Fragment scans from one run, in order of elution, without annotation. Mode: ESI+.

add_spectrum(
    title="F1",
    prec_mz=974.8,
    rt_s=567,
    mz=[131.0,216.9,227.0,286.4,294.9,357.2,362.7,362.9,430.9,431.9,436.8,498.9,702.9,702.9,770.9,838.8,840.8,906.8],
    intensity=[6,7,100,6,13,8,6,28,25,12,7,10,21,12,13,22,7,12]
)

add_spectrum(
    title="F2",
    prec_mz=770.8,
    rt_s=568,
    mz=[159.0,170.8,227.0,228.0,229.0,278.8,282.3,362.9,430.9,431.0,498.9,499.0,499.9,566.9,629.9,634.9,702.9,705.7],
    intensity=[12,9,100,14,16,8,9,34,77,11,65,7,13,40,8,35,18,7]
)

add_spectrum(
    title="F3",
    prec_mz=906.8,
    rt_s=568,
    mz=[48.1,159.0,227.0,283.3,287.0,294.9,339.2,362.9,430.9,431.9,498.9,566.9,634.9,702.9,766.3,770.9,903.7,906.8],
    intensity=[9,22,100,9,8,12,10,56,18,12,13,9,25,24,10,21,9,17]
)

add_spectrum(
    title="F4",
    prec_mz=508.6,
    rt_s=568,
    mz=[111.1,209.3,227.0,256.3,270.3,283.6,285.3,356.4,371.2,421.2,423.2,436.5,460.2,464.5,469.3,506.5,508.6,508.8],
    intensity=[7,7,13,5,6,6,6,6,6,7,8,6,5,5,6,11,100,8]
)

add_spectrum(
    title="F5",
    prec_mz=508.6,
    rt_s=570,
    mz=[172.1,184.9,226.9,254.3,277.9,304.9,318.8,371.2,385.2,393.9,397.5,430.9,439.2,440.1,488.3,505.3,506.6,508.6],
    intensity=[4,4,8,4,5,5,4,5,4,4,5,4,8,5,5,5,5,100]
)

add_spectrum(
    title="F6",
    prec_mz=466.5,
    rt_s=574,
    mz=[98.7,130.0,159.0,193.1,217.1,227.0,229.1,263.0,296.3,362.9,378.0,397.0,432.4,463.3,463.8,466.3,466.5,466.8],
    intensity=[3,4,6,5,3,12,4,4,6,4,4,4,4,4,8,11,100,8]
)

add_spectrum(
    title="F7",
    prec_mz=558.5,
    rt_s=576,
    mz=[146.1,227.0,352.8,352.9,353.1,353.1,420.9,425.9,460.3,502.9,509.5,510.2,554.9,555.4,555.8,556.4,556.9,558.6],
    intensity=[5,16,5,8,8,5,6,7,5,6,5,6,6,6,8,6,6,100]
)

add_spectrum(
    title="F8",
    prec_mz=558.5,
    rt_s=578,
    mz=[216.9,226.9,229.1,232.1,254.6,305.9,352.9,354.9,362.9,488.0,510.6,524.9,555.3,555.4,555.8,556.3,558.6,558.7],
    intensity=[10,8,5,5,5,5,9,5,7,5,6,5,5,7,16,5,100,5]
)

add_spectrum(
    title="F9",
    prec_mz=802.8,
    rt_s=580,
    mz=[99.1,159.0,159.1,190.8,219.0,227.0,293.1,336.3,341.5,343.1,362.9,430.9,498.9,499.0,531.2,564.9,639.8,770.9],
    intensity=[10,15,12,11,11,100,9,9,9,9,24,32,17,9,10,9,11,11]
)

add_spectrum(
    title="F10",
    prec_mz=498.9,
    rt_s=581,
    mz=[159.0,209.0,227.0,228.0,229.0,266.0,294.9,320.9,362.9,430.9,459.0,466.3,495.6,496.3,496.5,496.6,496.8,496.8],
    intensity=[31,5,100,13,6,5,5,5,20,8,5,5,15,5,7,10,5,5]
)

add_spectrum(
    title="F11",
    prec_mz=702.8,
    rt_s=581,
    mz=[91.0,159.0,227.0,227.0,228.0,243.0,362.9,363.9,364.9,430.9,431.9,432.9,498.9,539.4,566.9,698.3,699.5,700.8],
    intensity=[5,27,72,6,10,5,28,9,7,100,9,7,26,5,24,5,14,6]
)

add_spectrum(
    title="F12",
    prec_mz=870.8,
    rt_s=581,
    mz=[66.8,227.0,228.0,271.0,359.2,362.9,430.9,439.4,498.9,499.0,566.9,598.4,634.9,702.9,738.6,866.8,868.7,870.7],
    intensity=[10,100,11,8,8,17,30,10,15,9,22,10,9,15,12,11,9,9]
)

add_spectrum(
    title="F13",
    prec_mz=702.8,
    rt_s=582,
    mz=[159.0,217.1,227.0,229.0,294.9,344.4,345.2,352.8,362.9,363.9,402.9,422.3,430.9,432.9,498.9,566.9,634.9,702.9],
    intensity=[45,6,100,6,13,8,6,6,33,9,6,6,48,6,21,8,9,8]
)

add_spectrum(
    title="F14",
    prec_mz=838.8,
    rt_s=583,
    mz=[77.0,159.0,227.0,228.0,235.9,294.9,325.2,362.9,415.1,430.9,498.9,566.9,567.9,634.4,634.9,702.9,770.8,794.5],
    intensity=[7,18,100,18,7,10,7,24,7,21,11,38,16,7,27,46,9,7]
)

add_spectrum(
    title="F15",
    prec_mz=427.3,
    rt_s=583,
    mz=[108.0,146.1,159.0,160.0,225.2,227.0,288.2,294.9,357.1,361.2,362.9,385.2,395.8,425.2,425.3,427.2,427.3,427.3],
    intensity=[6,6,9,5,5,100,6,5,11,5,5,5,5,5,22,8,14,5]
)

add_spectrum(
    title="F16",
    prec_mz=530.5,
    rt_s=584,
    mz=[108.0,159.0,226.9,228.0,294.9,313.8,355.1,362.9,394.3,399.2,430.9,479.1,495.8,528.4,528.6,530.4,530.5,530.7],
    intensity=[3,5,36,4,3,2,3,5,2,2,3,2,3,3,3,3,100,4]
)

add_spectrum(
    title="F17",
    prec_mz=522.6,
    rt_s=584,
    mz=[139.3,159.0,178.1,205.9,226.9,250.9,252.9,254.3,270.3,294.9,343.2,384.8,479.5,488.3,520.3,520.6,522.6,522.7],
    intensity=[4,4,4,3,4,3,3,3,6,3,3,3,3,4,5,9,100,4]
)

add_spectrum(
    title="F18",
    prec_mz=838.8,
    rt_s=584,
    mz=[118.9,159.0,164.6,169.1,209.6,227.0,294.9,362.9,430.9,498.9,566.9,634.9,636.9,702.9,756.6,770.8,836.7,838.7],
    intensity=[7,27,7,7,7,100,10,14,31,9,30,13,7,35,7,9,10,7]
)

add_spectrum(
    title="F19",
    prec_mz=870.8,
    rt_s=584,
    mz=[138.9,153.7,159.0,209.0,226.9,227.1,228.0,294.9,362.9,363.9,397.1,430.9,498.9,540.9,566.9,592.3,734.6,867.6],
    intensity=[11,11,15,12,100,12,14,14,14,8,10,37,18,8,18,9,10,14]
)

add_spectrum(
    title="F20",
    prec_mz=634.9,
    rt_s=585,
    mz=[60.0,100.7,159.0,227.0,284.4,294.9,333.9,362.9,363.9,380.9,430.9,478.2,498.9,532.4,566.9,599.9,632.6,634.9],
    intensity=[9,8,38,100,9,12,9,56,14,8,56,8,12,8,15,8,36,13]
)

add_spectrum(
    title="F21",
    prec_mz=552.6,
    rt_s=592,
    mz=[218.0,227.0,254.3,256.3,258.3,270.3,282.3,310.8,362.9,380.1,465.9,507.7,508.5,509.5,511.6,550.6,550.6,552.6],
    intensity=[8,8,10,7,7,7,11,7,7,9,9,7,100,41,8,12,23,23]
)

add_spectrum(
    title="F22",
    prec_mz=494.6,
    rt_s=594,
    mz=[46.9,123.8,159.0,168.8,182.1,227.0,270.3,275.2,326.9,357.1,452.0,453.0,469.4,478.5,491.5,492.3,494.6,494.6],
    intensity=[5,5,7,4,4,31,4,4,5,4,5,4,4,4,5,4,100,5]
)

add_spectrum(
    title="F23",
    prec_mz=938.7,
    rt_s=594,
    mz=[159.0,227.0,294.9,330.0,362.9,430.9,498.9,566.9,567.9,634.9,634.9,635.9,650.5,702.9,771.9,776.8,802.8,935.6],
    intensity=[23,100,13,11,55,14,14,29,13,15,12,15,11,22,11,12,12,13]
)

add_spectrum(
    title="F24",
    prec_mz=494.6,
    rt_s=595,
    mz=[135.1,157.0,159.0,227.0,242.3,270.3,287.1,294.9,299.2,357.1,362.9,424.1,427.2,430.9,466.7,492.6,494.4,494.6],
    intensity=[2,3,8,38,2,3,2,6,2,2,11,2,2,3,2,4,3,100]
)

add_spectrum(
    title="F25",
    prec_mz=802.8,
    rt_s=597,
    mz=[157.0,159.0,160.0,185.7,216.9,227.0,227.9,243.9,245.1,361.7,362.9,430.9,461.0,498.9,566.9,634.9,702.9,802.6],
    intensity=[10,32,10,11,12,100,12,9,11,9,38,34,11,24,17,13,11,10]
)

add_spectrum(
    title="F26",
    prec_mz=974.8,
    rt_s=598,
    mz=[60.7,159.0,160.0,227.0,267.0,294.9,362.9,404.9,430.9,466.5,566.9,567.9,634.9,702.9,770.9,772.8,838.8,839.5],
    intensity=[9,21,8,100,8,11,59,8,26,14,14,10,9,18,12,8,29,11]
)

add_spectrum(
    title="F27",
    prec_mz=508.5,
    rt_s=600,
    mz=[50.9,70.2,128.1,205.7,227.0,242.3,256.3,284.3,285.3,305.2,351.3,362.9,371.2,378.7,400.8,422.2,506.5,508.5],
    intensity=[2,2,2,2,6,2,4,3,3,2,2,3,4,2,2,2,2,100]
)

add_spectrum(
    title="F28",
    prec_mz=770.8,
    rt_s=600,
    mz=[91.0,100.1,159.0,191.9,227.0,227.2,228.0,228.9,229.1,294.9,298.3,362.9,363.9,430.9,498.9,566.9,634.9,770.8],
    intensity=[11,8,60,7,100,7,7,7,6,16,8,32,12,39,38,27,16,12]
)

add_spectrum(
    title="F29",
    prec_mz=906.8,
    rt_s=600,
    mz=[159.0,203.9,227.0,227.9,294.9,362.9,430.9,498.9,520.2,566.9,567.9,634.9,635.9,702.9,770.8,838.8,903.7,904.6],
    intensity=[24,9,100,11,17,36,20,13,12,21,9,30,11,13,13,17,10,9]
)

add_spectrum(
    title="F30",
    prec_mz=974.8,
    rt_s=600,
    mz=[159.0,176.8,179.5,227.0,294.0,362.9,430.9,431.9,466.5,498.9,556.9,634.9,635.9,702.9,770.8,838.8,848.5,906.8],
    intensity=[30,10,11,100,11,36,23,10,21,11,11,13,11,25,19,22,10,11]
)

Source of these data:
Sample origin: Cyanobacteria
Instrument: maXis
Preparation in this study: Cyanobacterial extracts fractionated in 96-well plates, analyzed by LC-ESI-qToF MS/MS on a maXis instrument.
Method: LC-ESI-qToF MS/MS, maXis
Dataset: Cyanobacteria
Repository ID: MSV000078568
